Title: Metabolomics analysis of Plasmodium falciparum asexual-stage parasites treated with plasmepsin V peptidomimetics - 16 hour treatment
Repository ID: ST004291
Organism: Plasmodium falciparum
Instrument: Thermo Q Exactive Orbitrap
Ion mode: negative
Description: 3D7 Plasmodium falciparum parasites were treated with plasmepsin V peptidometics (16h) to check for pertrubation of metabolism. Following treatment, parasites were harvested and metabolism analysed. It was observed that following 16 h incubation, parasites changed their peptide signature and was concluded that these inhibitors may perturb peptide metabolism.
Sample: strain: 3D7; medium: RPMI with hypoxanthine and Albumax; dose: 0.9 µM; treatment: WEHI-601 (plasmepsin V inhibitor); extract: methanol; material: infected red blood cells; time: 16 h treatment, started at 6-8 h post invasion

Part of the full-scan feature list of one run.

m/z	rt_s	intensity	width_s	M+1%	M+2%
391.285	265	6.1e5	11	34	-
452.280	266	7.5e5	15	22	-
640.309	266	2.9e5	16	30	-
556.326	267	2.6e6	17	29	-
155.108	267	3.6e5	19	-	-
313.120	270	4.6e6	9	19	3
335.101	270	4.8e5	8	22	-
100.986	271	6.2e6	15	-	-
129.092	271	1.8e6	7	8	-
255.114	271	8.6e5	8	16	-
268.083	271	5.1e5	7	15	-
331.130	271	5.0e5	9	18	-
187.134	275	3.0e5	6	-	-
713.476	276	1.4e6	23	-	-
715.468	276	5.1e5	12	32	-
171.103	276	3.0e5	11	-	-
237.125	277	7.8e5	7	10	-
178.051	278	3.8e6	6	11	-
677.499	278	3.5e6	7	44	12
739.500	278	3.1e6	6	47	14
254.104	278	1.3e6	5	-	-
240.088	278	1.2e6	5	-	-
134.061	278	1.0e6	6	5	-
136.040	278	3.8e5	7	-	-
407.280	278	3.7e5	5	-	-
761.482	278	3.0e5	7	-	-
699.483	278	2.9e5	6	-	-
451.329	279	2.9e7	5	27	4
513.329	279	1.8e7	5	39	8
487.306	279	6.0e6	6	29	34
115.076	279	3.9e6	4	8	-
238.072	279	2.4e6	4	13	-
473.311	279	1.1e6	5	27	-
298.190	279	5.0e5	4	-	-
535.312	279	4.7e5	5	28	-
112.986	279	4.3e5	47	-	-
256.083	279	4.0e5	4	-	-
495.293	279	4.0e5	4	26	-
157.087	279	3.5e5	6	-	-
187.098	279	2.9e5	6	-	-
371.219	280	1.4e6	3	17	-
233.103	280	1.1e6	4	-	-
391.151	280	9.4e5	4	-	-
185.106	280	5.2e5	3	35	-
528.268	280	5.1e5	3	-	-
306.077	280	4.9e5	4	-	-
180.066	280	4.8e5	4	-	-
317.114	280	4.2e5	4	-	-
210.077	280	4.1e5	4	-	-
101.061	280	3.7e5	6	-	-
225.161	281	1.2e7	11	14	1
152.072	281	4.5e5	7	-	-
164.035	283	4.3e5	58	-	-
100.986	284	8.7e6	10	-	-
162.960	284	4.9e6	82	-	-
145.984	284	5.8e5	35	-	-
229.935	284	5.1e5	108	-	-
165.019	286	4.8e5	32	-	-
122.968	287	1.4e7	143	-	-
100.986	287	9.7e6	4	-	-
190.944	287	3.6e5	107	-	-
401.871	294	4.0e5	176	-	-
268.924	295	1.6e6	106	2	-
230.936	295	3.3e5	112	-	-
188.939	297	2.2e7	159	-	-
166.958	297	5.4e6	181	-	-
140.978	297	5.0e6	162	-	-
96.988	297	4.4e5	92	-	-
294.904	298	9.3e6	173	-	-
246.943	298	3.7e5	114	-	-
100.986	299	9.9e6	31	-	-
228.932	299	1.8e7	140	-	-
206.950	299	8.8e6	187	3	-
334.896	300	7.4e6	174	4	-
272.922	300	1.7e6	134	-	-
228.956	301	3.6e5	124	-	-
267.114	302	4.4e5	84	20	-
356.904	304	6.3e5	133	-	-
295.907	307	4.0e5	142	-	-
250.940	307	3.1e5	135	-	-
312.914	308	3.5e6	171	5	-
378.886	317	1.0e6	168	7	-
484.850	317	8.8e5	177	-	-
189.943	317	6.3e5	125	-	-
440.888	317	5.0e5	133	-	-
462.869	317	3.0e5	132	-	-
440.861	318	2.0e6	177	-	-
400.868	318	6.8e6	176	-	-
506.832	336	1.6e6	177	-	-
100.986	341	8.5e6	7	-	-
612.798	360	1.7e6	174	-	-
546.823	364	5.7e5	177	-	-
877.705	366	2.9e5	137	-	-
875.687	368	7.4e5	147	51	-
100.986	372	7.4e6	68	-	-
930.692	375	7.7e5	163	-	-
771.746	375	3.3e5	127	-	-
824.727	376	1.4e6	171	-	-
348.388	376	3.1e5	168	-	-
367.882	378	1.9e6	175	-	-
718.762	379	7.3e5	159	-	-
685.778	380	4.6e5	122	-	-
738.760	380	3.6e5	132	-	-
115.001	382	4.0e5	108	-	-
665.780	384	4.7e5	145	-	-
1036.656	389	3.0e5	144	-	-
791.743	391	2.9e5	125	-	-
389.877	396	3.1e5	150	-	-
632.795	397	3.9e5	127	-	-
109.004	409	4.9e5	135	-	-
559.815	422	4.5e5	133	-	-
347.886	424	2.6e6	174	-	-
109.004	430	5.2e5	26	-	-
1014.674	433	3.2e5	145	11	-
579.812	434	4.5e5	142	-	-
100.986	435	5.4e6	22	-	-
109.004	446	5.0e5	7	8	-
325.185	450	3.6e5	36	19	-
311.169	450	3.5e5	62	-	-
116.935	452	3.5e5	29	-	-
154.087	454	1.0e6	10	-	-
177.092	454	3.5e5	202	-	-
248.080	455	7.8e5	8	-	-
385.234	455	4.4e5	8	15	-
151.015	455	3.2e5	114	-	-
193.051	456	2.8e6	5	12	-
143.108	456	1.9e6	24	-	-
293.176	456	1.3e6	31	18	-
556.326	456	1.1e6	6	-	-
579.276	456	9.9e5	6	15	-
149.995	456	8.3e5	124	-	-
221.082	456	7.2e5	19	13	-
91.022	456	6.5e5	7	-	-
109.004	456	6.3e5	22	-	-
183.103	456	6.2e5	5	-	-
114.936	456	5.8e5	30	-	-
110.025	456	4.5e5	4	-	-
227.093	456	3.6e5	5	-	-
136.999	456	3.1e5	126	-	-
313.120	457	3.8e6	4	22	-
237.125	457	2.6e6	8	15	-
115.076	457	2.5e6	5	4	-
495.293	457	1.8e6	5	29	-
391.285	457	1.3e6	6	24	-
171.067	457	1.2e6	4	-	-
342.141	457	1.1e6	4	21	-
452.279	457	9.2e5	5	-	-
478.294	457	6.4e5	6	-	-
157.087	457	5.6e5	4	-	-
584.358	457	5.6e5	9	40	-
261.137	457	4.5e5	4	-	-
500.278	457	4.3e5	5	-	-
131.071	457	4.2e5	4	-	-
254.103	457	4.2e5	5	-	-
338.245	457	4.2e5	4	-	-
517.274	457	4.1e5	6	-	-
171.103	457	4.0e5	6	-	-
599.321	457	3.9e5	5	-	-
255.114	457	3.9e5	4	-	-
867.446	457	3.6e5	5	-	-
641.276	457	3.5e5	6	-	-
241.144	457	3.5e5	5	-	-
805.449	457	3.4e5	4	-	-
480.309	457	3.1e5	4	-	-
663.259	457	2.9e5	5	-	-
225.161	457	1.3e8	4	12	1
451.329	457	1.1e8	5	27	5
513.329	457	6.9e7	5	31	6
677.499	457	3.7e7	4	41	10
739.499	457	3.7e7	4	40	12
353.049	457	3.0e7	4	23	3
473.311	457	8.1e6	5	27	6
761.483	457	4.3e6	4	48	11
527.345	457	4.0e6	5	29	-
699.481	457	3.7e6	4	37	-
535.311	457	3.5e6	5	24	-
667.424	457	3.0e6	4	82	-
233.103	457	3.0e6	5	-	-
487.306	457	3.0e6	5	26	35
101.061	457	2.5e6	4	-	-
753.516	457	1.9e6	4	37	-
783.464	457	1.6e6	4	52	-
557.294	457	1.2e6	5	50	-
411.274	457	1.1e6	4	-	-
845.466	457	1.1e6	4	25	-
143.071	457	9.7e5	5	-	-
238.072	457	9.2e5	4	-	-
157.051	457	7.3e5	6	-	-
654.413	457	6.8e5	4	78	-
619.295	457	6.2e5	5	13	-
180.067	457	5.8e5	3	-	-
513.831	457	5.8e5	5	-	-
352.065	457	5.5e5	4	-	-
597.311	457	4.6e5	5	-	-
371.060	457	4.6e5	3	-	-
823.483	457	4.6e5	4	-	-
721.463	457	4.5e5	5	-	-
185.082	457	4.4e5	5	-	-
189.113	457	4.3e5	4	-	-
159.103	457	4.2e5	4	-	-
